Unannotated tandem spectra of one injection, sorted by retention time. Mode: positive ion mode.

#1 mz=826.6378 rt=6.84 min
m/z (Th)|rel. int.
184.074|0.135
768.588|1.000
826.642|0.158

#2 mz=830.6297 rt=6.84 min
m/z (Th)|rel. int.
184.073|0.140
647.500|0.059
772.581|1.000
830.629|0.316

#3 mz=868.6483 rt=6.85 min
m/z (Th)|rel. int.
184.073|0.102
810.597|1.000
868.652|0.163

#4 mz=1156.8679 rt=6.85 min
m/z (Th)|rel. int.
184.073|0.063
758.566|0.204
759.569|0.090
760.583|1.000
761.584|0.223
784.586|0.041

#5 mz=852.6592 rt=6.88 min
m/z (Th)|rel. int.
184.073|0.118
794.604|1.000
852.658|0.114

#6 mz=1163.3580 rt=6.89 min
m/z (Th)|rel. int.
184.074|0.121
599.505|0.040
723.479|0.051
760.579|1.000
761.585|0.287
762.594|0.084
768.593|0.089
769.596|0.112
770.602|0.266
771.597|0.097
772.582|0.216
782.567|0.733
783.568|0.374
784.574|0.184
785.604|0.050
806.567|0.149
807.562|0.044
1163.351|0.924

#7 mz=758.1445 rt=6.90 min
m/z (Th)|rel. int.
184.074|1.000

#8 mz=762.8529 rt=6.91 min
m/z (Th)|rel. int.
125.000|0.049
184.073|1.000
185.076|0.506
186.078|0.228
760.137|0.087

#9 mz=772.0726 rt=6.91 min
m/z (Th)|rel. int.
184.073|1.000
185.077|0.092
577.518|0.055
599.498|0.109
600.503|0.104
723.492|0.158
724.489|0.110
760.580|0.996
761.583|0.780
762.594|0.049
772.069|0.188

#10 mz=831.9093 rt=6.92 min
m/z (Th)|rel. int.
184.073|0.669
600.504|0.085
648.521|0.103
649.522|0.059
724.490|0.103
772.613|0.198
773.525|0.155
773.583|0.948
773.611|0.281
783.584|0.097
806.552|0.109
810.600|1.000
811.599|0.887
811.650|0.044
812.605|0.166
812.631|0.066
817.620|0.044

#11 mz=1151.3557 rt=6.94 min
m/z (Th)|rel. int.
184.073|0.083
723.493|0.097
760.582|1.000
761.581|0.106
782.563|0.936
783.573|0.080
1151.360|0.352

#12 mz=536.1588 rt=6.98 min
m/z (Th)|rel. int.
147.065|0.133
221.088|0.074
265.023|0.052
281.052|1.000
299.061|0.137
326.965|0.223
341.017|0.180
415.038|0.227
503.111|0.423
519.140|0.320

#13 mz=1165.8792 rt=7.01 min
m/z (Th)|rel. int.
184.074|0.117
758.543|0.058
758.568|0.125
759.592|0.054
760.585|0.357
761.566|0.040
761.595|0.075
786.597|1.000
787.595|0.363
810.600|0.172
811.599|0.050

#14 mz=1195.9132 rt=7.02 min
m/z (Th)|rel. int.
184.073|0.076
760.578|0.389
761.583|0.144
786.597|1.000
787.595|0.244
810.596|0.391
811.599|0.231

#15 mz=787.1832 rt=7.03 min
m/z (Th)|rel. int.
86.098|0.040
125.000|0.082
184.073|1.000
185.076|0.156
784.071|0.045
785.070|0.053

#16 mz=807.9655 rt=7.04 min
m/z (Th)|rel. int.
184.074|0.536
185.076|0.061
749.506|0.050
786.597|0.912
787.601|1.000
788.603|0.228

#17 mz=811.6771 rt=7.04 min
m/z (Th)|rel. int.
125.000|0.060
184.073|1.000
185.076|0.381
808.995|0.133

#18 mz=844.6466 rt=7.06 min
m/z (Th)|rel. int.
184.074|0.119
786.598|1.000
844.651|0.139

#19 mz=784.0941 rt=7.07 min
m/z (Th)|rel. int.
184.073|1.000
185.076|0.041
761.587|0.054
762.601|0.055
781.557|0.043
782.566|0.062

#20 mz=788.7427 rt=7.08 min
m/z (Th)|rel. int.
125.000|0.064
184.073|1.000
185.076|0.561
186.077|0.289
786.069|0.140

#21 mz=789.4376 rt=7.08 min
m/z (Th)|rel. int.
184.074|1.000
185.076|0.393
186.078|0.257

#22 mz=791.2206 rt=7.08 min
m/z (Th)|rel. int.
184.073|1.000
185.076|0.483
186.077|0.498
187.079|0.121
188.084|0.050
605.551|0.104
606.555|0.175
649.519|0.078
650.511|0.159
748.497|0.080
760.581|0.054
761.559|0.048
761.596|0.048
786.590|0.090
787.610|0.092
788.060|0.041
789.628|0.092

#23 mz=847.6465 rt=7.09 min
m/z (Th)|rel. int.
184.074|0.099
788.600|0.182
789.606|1.000
847.650|0.371

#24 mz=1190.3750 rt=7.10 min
m/z (Th)|rel. int.
184.073|0.069
749.506|0.059
786.599|0.801
787.599|0.103
808.579|1.000
809.583|0.112
810.599|0.042
1190.377|0.347

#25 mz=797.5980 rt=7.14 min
m/z (Th)|rel. int.
184.073|0.672
185.077|0.046
625.514|0.100
749.505|0.138
786.597|1.000
787.598|0.062

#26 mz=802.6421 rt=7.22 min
m/z (Th)|rel. int.
184.072|0.217
742.575|0.050
744.584|1.000
802.630|0.559

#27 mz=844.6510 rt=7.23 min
m/z (Th)|rel. int.
184.073|0.108
786.596|1.000
844.649|0.148

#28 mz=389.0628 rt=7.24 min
m/z (Th)|rel. int.
116.968|0.242
134.978|0.053
195.036|1.000
371.055|0.151
389.062|0.056

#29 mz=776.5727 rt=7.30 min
m/z (Th)|rel. int.
184.074|0.156
385.272|1.000
392.292|0.423
508.279|0.061
635.535|0.251
718.569|0.140

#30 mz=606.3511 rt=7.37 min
m/z (Th)|rel. int.
215.143|0.140
216.147|0.121
223.052|0.345
224.056|0.174
241.063|0.096
271.206|0.316
272.209|0.409
279.115|1.000
280.118|0.831
297.125|0.161
298.128|0.135
335.178|0.680
336.181|0.886
343.086|0.123
344.090|0.100
494.192|0.190
550.255|0.354
604.373|0.100

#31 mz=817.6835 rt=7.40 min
m/z (Th)|rel. int.
184.074|0.276
759.562|0.121
759.634|1.000

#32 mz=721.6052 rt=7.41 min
m/z (Th)|rel. int.
579.534|0.119
580.536|1.000

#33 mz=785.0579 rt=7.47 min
m/z (Th)|rel. int.
184.074|1.000
767.638|0.040

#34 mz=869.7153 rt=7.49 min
m/z (Th)|rel. int.
184.073|0.169
811.579|0.054
811.661|1.000
869.715|0.182

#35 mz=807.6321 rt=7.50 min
m/z (Th)|rel. int.
184.075|0.015
624.566|0.124
748.557|0.229
807.630|1.000

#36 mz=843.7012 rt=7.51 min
m/z (Th)|rel. int.
184.074|0.185
785.580|0.045
785.649|1.000
843.700|0.166

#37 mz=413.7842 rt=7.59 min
m/z (Th)|rel. int.
163.013|0.057
293.006|0.058
294.003|0.044
319.194|0.044
321.209|1.000
323.225|0.138
339.219|0.143
413.785|0.429

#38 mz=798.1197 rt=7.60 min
m/z (Th)|rel. int.
184.073|1.000
185.076|0.131
624.564|0.056
656.569|0.201
725.510|0.042
748.555|0.065
751.521|0.059
762.598|0.065
784.576|0.170
785.573|0.063
785.649|0.176
788.613|0.491
789.616|0.336
790.623|0.118

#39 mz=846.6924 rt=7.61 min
m/z (Th)|rel. int.
184.073|0.111
788.612|1.000

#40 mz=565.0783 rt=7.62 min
m/z (Th)|rel. int.
195.036|0.213
310.999|0.046
329.007|0.096
371.053|1.000
565.081|0.120

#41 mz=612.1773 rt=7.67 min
m/z (Th)|rel. int.
221.085|0.072
281.049|0.094
313.273|0.333
314.277|0.386
315.281|0.229
337.273|0.205
338.278|0.327
339.280|0.239
340.298|0.070
355.066|0.080
355.085|0.070
356.070|0.061
357.069|0.232
575.511|0.069
576.505|0.705
577.508|1.000
595.522|0.061
612.184|0.921

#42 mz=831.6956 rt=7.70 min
m/z (Th)|rel. int.
184.073|0.286
773.642|0.516
831.690|1.000

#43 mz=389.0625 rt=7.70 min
m/z (Th)|rel. int.
116.969|0.243
195.036|1.000
371.057|0.178

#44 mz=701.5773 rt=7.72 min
m/z (Th)|rel. int.
59.063|0.228
184.072|0.050
429.377|0.023
603.522|0.019
701.576|1.000

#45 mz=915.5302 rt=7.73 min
m/z (Th)|rel. int.
195.036|0.105
253.089|0.321
721.503|1.000
857.478|0.063
915.535|0.090

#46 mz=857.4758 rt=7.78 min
m/z (Th)|rel. int.
184.074|0.164
195.035|0.500
799.661|1.000
857.477|0.913

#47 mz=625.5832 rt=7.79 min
m/z (Th)|rel. int.
59.063|0.213
60.068|0.027
195.033|0.096
237.085|0.131
327.285|0.272
344.289|0.043
431.094|0.073
590.505|0.184
590.543|0.085
625.586|1.000

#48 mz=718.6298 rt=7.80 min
m/z (Th)|rel. int.
59.064|0.019
83.090|0.038
100.112|0.385
184.073|0.377
185.075|0.034
319.192|0.135
320.201|0.043
322.210|0.032
577.521|0.107
611.251|0.027
658.479|0.222
700.584|0.029
718.632|1.000

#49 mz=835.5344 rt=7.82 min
m/z (Th)|rel. int.
641.509|0.105
652.597|0.532
776.589|1.000

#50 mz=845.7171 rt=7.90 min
m/z (Th)|rel. int.
184.074|0.186
787.663|1.000
845.716|0.144

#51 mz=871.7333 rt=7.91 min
m/z (Th)|rel. int.
184.073|0.165
813.680|1.000
871.733|0.135

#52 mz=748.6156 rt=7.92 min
m/z (Th)|rel. int.
184.073|0.215
607.561|0.274
748.616|1.000

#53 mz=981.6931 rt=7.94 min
m/z (Th)|rel. int.
184.073|0.138
787.665|1.000
981.690|0.231

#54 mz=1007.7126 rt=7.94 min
m/z (Th)|rel. int.
184.073|0.118
813.680|1.000
1007.706|0.221

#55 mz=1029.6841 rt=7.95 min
m/z (Th)|rel. int.
776.589|0.128
835.660|1.000
1029.688|0.135

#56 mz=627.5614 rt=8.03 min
m/z (Th)|rel. int.
59.063|0.261
239.243|0.024
265.254|0.020
313.273|0.155
327.257|0.013
328.254|0.022
339.287|0.176
353.266|0.013
354.267|0.016
355.290|0.037
356.291|0.048
521.451|0.028
522.453|0.082
577.520|0.136
577.545|0.019
592.534|0.046
609.590|0.018
627.556|1.000

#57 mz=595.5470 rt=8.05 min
m/z (Th)|rel. int.
236.237|0.131
237.240|0.099
264.269|0.121
265.272|0.119
313.274|0.399
339.289|0.354
559.562|0.102
577.515|0.467
577.571|1.000

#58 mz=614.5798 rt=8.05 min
m/z (Th)|rel. int.
313.274|0.155
314.278|0.273
315.280|0.168
339.290|0.127
340.293|0.282
341.296|0.217
579.524|1.000
597.534|0.084

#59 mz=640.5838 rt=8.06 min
m/z (Th)|rel. int.
195.037|0.015
339.287|0.086
340.294|0.154
341.295|0.119
605.538|0.276
623.546|0.025
640.582|1.000

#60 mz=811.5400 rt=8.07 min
m/z (Th)|rel. int.
184.074|0.365
217.018|0.404
617.508|1.000
627.591|0.042
628.593|0.202
631.618|0.136
752.586|0.529
787.660|0.081
793.673|0.348
809.646|0.104
811.528|0.322

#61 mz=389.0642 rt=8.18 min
m/z (Th)|rel. int.
116.968|0.265
195.036|1.000
371.053|0.202
389.065|0.069

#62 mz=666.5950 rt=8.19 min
m/z (Th)|rel. int.
59.063|0.025
263.255|0.023
280.263|0.047
298.275|0.033
339.291|0.052
366.307|0.054
367.307|0.041
369.348|0.150
369.373|0.027
551.516|0.044
603.590|0.180
631.531|0.046
631.559|0.224
643.513|0.036
643.538|0.036
648.628|0.036
649.549|0.072
666.601|1.000

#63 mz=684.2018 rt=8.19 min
m/z (Th)|rel. int.
207.030|0.021
221.083|0.063
225.039|0.015
266.996|0.017
281.049|0.028
295.102|0.024
299.056|0.011
324.985|0.011
341.018|0.166
355.069|0.125
359.026|0.011
400.987|0.019
429.087|0.246
475.024|0.011
489.055|0.013
667.165|0.010
684.197|1.000

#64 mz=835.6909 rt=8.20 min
m/z (Th)|rel. int.
652.597|0.554
776.589|1.000

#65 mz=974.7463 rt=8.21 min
m/z (Th)|rel. int.
264.269|0.161
614.616|0.137
632.629|0.940
650.638|0.128
780.544|0.048
794.691|0.047
956.730|1.000
974.743|0.924

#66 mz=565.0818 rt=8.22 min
m/z (Th)|rel. int.
195.035|0.235
268.949|0.042
310.999|0.064
329.007|0.104
353.041|0.040
371.054|1.000
565.089|0.097

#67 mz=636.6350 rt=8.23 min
m/z (Th)|rel. int.
59.064|0.137
264.259|0.093
275.217|0.020
310.316|0.047
337.262|0.022
337.281|0.044
339.284|0.096
554.463|0.295
576.436|0.100
601.513|0.263
601.535|0.029
618.591|0.059
618.608|0.044
619.537|0.059
636.637|1.000

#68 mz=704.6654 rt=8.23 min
m/z (Th)|rel. int.
59.063|0.092
184.073|0.122
185.075|0.018
262.254|0.006
264.271|0.009
610.591|0.009
628.599|0.023
646.610|0.006
702.290|0.005
702.378|0.008
704.662|1.000

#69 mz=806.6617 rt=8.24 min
m/z (Th)|rel. int.
184.073|0.509
185.078|0.034
623.501|0.079
747.495|0.111
747.630|0.041
748.615|0.281
752.596|0.085
771.646|0.044
787.668|0.066
788.592|0.041
788.629|0.041
788.660|0.050
789.669|0.191
801.680|0.235
802.685|0.044
803.666|0.045
803.706|0.048
806.655|1.000

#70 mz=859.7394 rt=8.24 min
m/z (Th)|rel. int.
184.073|0.163
801.681|1.000
859.729|0.137

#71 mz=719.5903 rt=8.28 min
m/z (Th)|rel. int.
59.063|0.099
184.072|0.098
659.492|0.046
719.586|1.000

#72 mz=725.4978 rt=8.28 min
m/z (Th)|rel. int.
195.035|1.000
643.530|0.058
666.481|0.170
725.490|0.085

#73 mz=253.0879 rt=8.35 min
m/z (Th)|rel. int.
59.063|0.510
116.969|0.729
134.979|0.060
195.037|1.000
253.089|0.121

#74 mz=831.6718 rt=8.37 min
m/z (Th)|rel. int.
184.074|1.000
632.631|0.227
641.614|0.163
651.642|0.222
669.654|0.246
690.582|0.186
764.588|0.359
765.613|0.111
773.607|0.108
773.635|0.175
773.660|0.215
778.598|0.148
788.562|0.443
813.693|0.271
823.663|0.675
824.673|0.643
825.673|0.310
826.699|0.185

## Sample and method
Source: Homo sapiens
Study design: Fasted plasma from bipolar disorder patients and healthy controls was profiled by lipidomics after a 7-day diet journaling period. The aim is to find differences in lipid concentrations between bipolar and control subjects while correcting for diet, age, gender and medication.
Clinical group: bipolar disorder (type I)
Material: fasted plasma
Method: positive mode QTOF
Data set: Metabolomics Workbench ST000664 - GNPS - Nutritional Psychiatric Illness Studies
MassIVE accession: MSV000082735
